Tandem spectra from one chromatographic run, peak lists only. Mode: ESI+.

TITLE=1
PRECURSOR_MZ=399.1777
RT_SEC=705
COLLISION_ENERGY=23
# m/z (Th)	abundance
399.1775	100
380.3523	1
134.1174	1
127.1115	1
116.1070	1
57.0698	1

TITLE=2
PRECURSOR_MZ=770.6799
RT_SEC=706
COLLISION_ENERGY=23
# m/z (Th)	abundance
770.6769	100
662.8663	6
469.4859	6
443.8064	6
433.1287	6
306.7767	7
293.9722	6
288.1936	5
228.9728	9
184.0737	9
154.1075	7
86.1020	5
85.0098	6
82.9758	6

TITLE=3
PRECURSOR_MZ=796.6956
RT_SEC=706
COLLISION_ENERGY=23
# m/z (Th)	abundance
717.0518	6
608.8966	7
579.5300	6
555.2601	6
551.5007	48
544.5674	6
523.4723	100
473.3676	6
185.2243	7
184.0741	13
118.1450	6

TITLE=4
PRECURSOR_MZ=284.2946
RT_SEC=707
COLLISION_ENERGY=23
# m/z (Th)	abundance
284.2945	100

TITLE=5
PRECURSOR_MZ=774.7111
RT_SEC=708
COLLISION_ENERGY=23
# m/z (Th)	abundance
727.5016	27
651.3008	34
550.8313	27
361.1676	48
279.8942	28
184.0738	100

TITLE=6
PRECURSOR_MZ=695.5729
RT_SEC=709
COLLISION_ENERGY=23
# m/z (Th)	abundance
695.5723	100
327.2294	13

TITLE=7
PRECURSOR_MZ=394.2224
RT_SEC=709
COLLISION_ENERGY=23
# m/z (Th)	abundance
381.0013	32
296.9355	26
282.1210	29
228.9757	51
228.9602	100
115.0346	26
87.9786	34
76.0979	30

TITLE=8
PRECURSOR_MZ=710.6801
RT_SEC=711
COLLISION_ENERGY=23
# m/z (Th)	abundance
696.5776	59
533.1454	54
315.3575	58
256.0472	61
228.9678	66
202.0888	100
99.9760	57
75.9538	64

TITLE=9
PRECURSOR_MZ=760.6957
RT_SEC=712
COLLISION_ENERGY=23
# m/z (Th)	abundance
505.1069	12
431.0866	11
430.0883	6
429.0901	6
417.0356	8
415.0372	5
361.0267	5
360.0293	5
359.0294	6
357.0686	6
356.0708	5
355.0700	4
301.0595	8
300.0633	10
299.0617	15
283.0480	5
281.0520	6
228.9611	5
221.0845	5
202.0889	4
202.0657	4
184.0733	100

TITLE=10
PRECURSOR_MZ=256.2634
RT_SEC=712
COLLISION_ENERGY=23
# m/z (Th)	abundance
256.2630	100

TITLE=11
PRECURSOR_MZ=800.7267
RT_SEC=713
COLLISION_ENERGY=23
# m/z (Th)	abundance
370.4279	12
342.6892	11
328.1724	12
318.8743	11
228.9689	19
210.8692	15
202.0872	12
159.0503	11
103.1204	11
102.1277	100

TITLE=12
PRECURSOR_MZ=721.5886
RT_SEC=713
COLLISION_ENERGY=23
# m/z (Th)	abundance
721.5878	100
353.2451	12

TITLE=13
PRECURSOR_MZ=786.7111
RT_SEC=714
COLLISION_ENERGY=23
# m/z (Th)	abundance
753.4344	5
696.9977	5
631.9810	5
360.7797	4
261.9545	4
239.1613	5
211.1245	5
203.1734	5
184.0733	100
145.8092	4
95.9279	4

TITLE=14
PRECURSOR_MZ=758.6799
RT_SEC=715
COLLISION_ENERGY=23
# m/z (Th)	abundance
504.1078	17
503.1068	50
430.0898	14
429.0883	67
416.0374	12
415.0369	42
360.0294	10
359.0278	35
356.0704	10
355.0698	41
341.0178	13
300.0627	14
299.0616	100
295.1039	9
281.0510	40
239.0952	18
228.9678	8
225.0430	10
221.0838	22
184.0734	28
167.0557	9
149.0451	15

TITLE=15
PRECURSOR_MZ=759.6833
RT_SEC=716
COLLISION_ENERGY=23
# m/z (Th)	abundance
505.1055	21
504.1063	32
503.1069	28
431.0880	23
430.0886	41
429.0874	47
416.0379	27
415.0351	31
360.0287	25
359.0279	26
356.0718	25
355.0698	32
301.0598	20
300.0616	55
299.0613	100
282.0528	21
281.0512	39
239.0952	25
228.9669	18
221.0851	21
184.0732	71
149.0450	18

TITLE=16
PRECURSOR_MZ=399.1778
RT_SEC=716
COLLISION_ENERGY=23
# m/z (Th)	abundance
399.1775	100
381.3543	1
380.3516	1
228.9638	1
134.1176	1
116.1069	1
81.0699	1
57.0699	1

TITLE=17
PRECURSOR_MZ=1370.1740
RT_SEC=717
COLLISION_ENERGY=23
# m/z (Th)	abundance
1107.3232	8
759.1283	7
723.5945	9
722.5916	100
721.5866	83
655.8199	7
625.8585	8
625.2226	7
600.2610	7
228.9614	11
208.2372	8
202.0658	15
154.1020	7

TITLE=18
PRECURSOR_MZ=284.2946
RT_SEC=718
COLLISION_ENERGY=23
# m/z (Th)	abundance
284.2945	100

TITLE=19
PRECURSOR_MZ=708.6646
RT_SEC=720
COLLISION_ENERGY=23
# m/z (Th)	abundance
551.6110	100
444.1680	86
403.1282	89
210.1462	84
104.0072	93
74.8868	81

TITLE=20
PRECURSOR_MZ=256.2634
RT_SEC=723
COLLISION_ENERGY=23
# m/z (Th)	abundance
256.2632	100

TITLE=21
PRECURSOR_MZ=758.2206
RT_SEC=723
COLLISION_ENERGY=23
# m/z (Th)	abundance
758.2194	6
628.4255	4
601.6245	5
503.1072	55
429.0883	72
415.0359	44
359.0287	29
355.0695	46
341.0184	17
299.0614	100
295.1035	12
281.0506	44
239.0954	14
225.0434	7
221.0845	22
184.0730	26
167.0556	7
158.2063	4
149.0450	11

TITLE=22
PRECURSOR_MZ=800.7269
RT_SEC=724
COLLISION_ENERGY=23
# m/z (Th)	abundance
574.9677	25
438.2269	21
366.8147	23
360.8995	23
228.9658	91
184.0738	29
137.8782	24
102.1279	100

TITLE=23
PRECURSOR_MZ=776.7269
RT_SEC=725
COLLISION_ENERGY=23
# m/z (Th)	abundance
623.0157	44
591.5364	57
482.2448	51
228.9700	100
228.9564	87
202.0656	73
135.8774	43
95.9718	46

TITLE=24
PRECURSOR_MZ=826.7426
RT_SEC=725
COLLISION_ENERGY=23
# m/z (Th)	abundance
581.5413	7
580.5382	4
553.5093	100
552.5060	92
551.5022	23
525.4781	5
524.4747	7
228.9617	6
102.1276	15

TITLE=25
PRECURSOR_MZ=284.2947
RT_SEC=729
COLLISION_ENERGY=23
# m/z (Th)	abundance
284.2947	100
202.0777	1

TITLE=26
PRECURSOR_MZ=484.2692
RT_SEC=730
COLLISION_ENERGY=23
# m/z (Th)	abundance
484.2749	100
453.0832	4
399.1760	20
382.2522	5
230.7666	5
228.9659	16
107.9667	9
89.0600	7

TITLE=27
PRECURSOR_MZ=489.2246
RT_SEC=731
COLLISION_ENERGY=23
# m/z (Th)	abundance
489.2256	100
459.4851	1
437.3041	1
433.2515	2
400.9853	1
377.1880	2
357.3449	1
251.2329	1
151.0220	1
129.0242	1

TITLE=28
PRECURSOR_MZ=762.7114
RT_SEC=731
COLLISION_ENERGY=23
# m/z (Th)	abundance
301.0613	35
259.1134	29
228.9705	54
228.9567	51
184.0738	100
133.0861	34
129.0549	25
100.1123	36
97.9751	26
94.9887	33

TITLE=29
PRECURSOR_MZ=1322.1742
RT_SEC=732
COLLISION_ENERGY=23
# m/z (Th)	abundance
698.5907	7
697.5878	100
329.2449	5

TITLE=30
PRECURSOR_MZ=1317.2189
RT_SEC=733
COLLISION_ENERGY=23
# m/z (Th)	abundance
855.5748	5
507.8821	4
370.3549	38
369.3517	100
315.8844	5
277.0874	5
202.0889	9
143.8722	5
138.9311	5

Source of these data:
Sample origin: Homo sapiens
Instrument: Thermo Orbitrap Exploris 240
Sample: treatment: HCMV infection (TB40/E-GFP); time: 24 hours post infection; material: cultured fibroblast cells; strain: HFF-hTERT fibroblasts; sample source: Primary human fibroblast cells (HFF)
Project: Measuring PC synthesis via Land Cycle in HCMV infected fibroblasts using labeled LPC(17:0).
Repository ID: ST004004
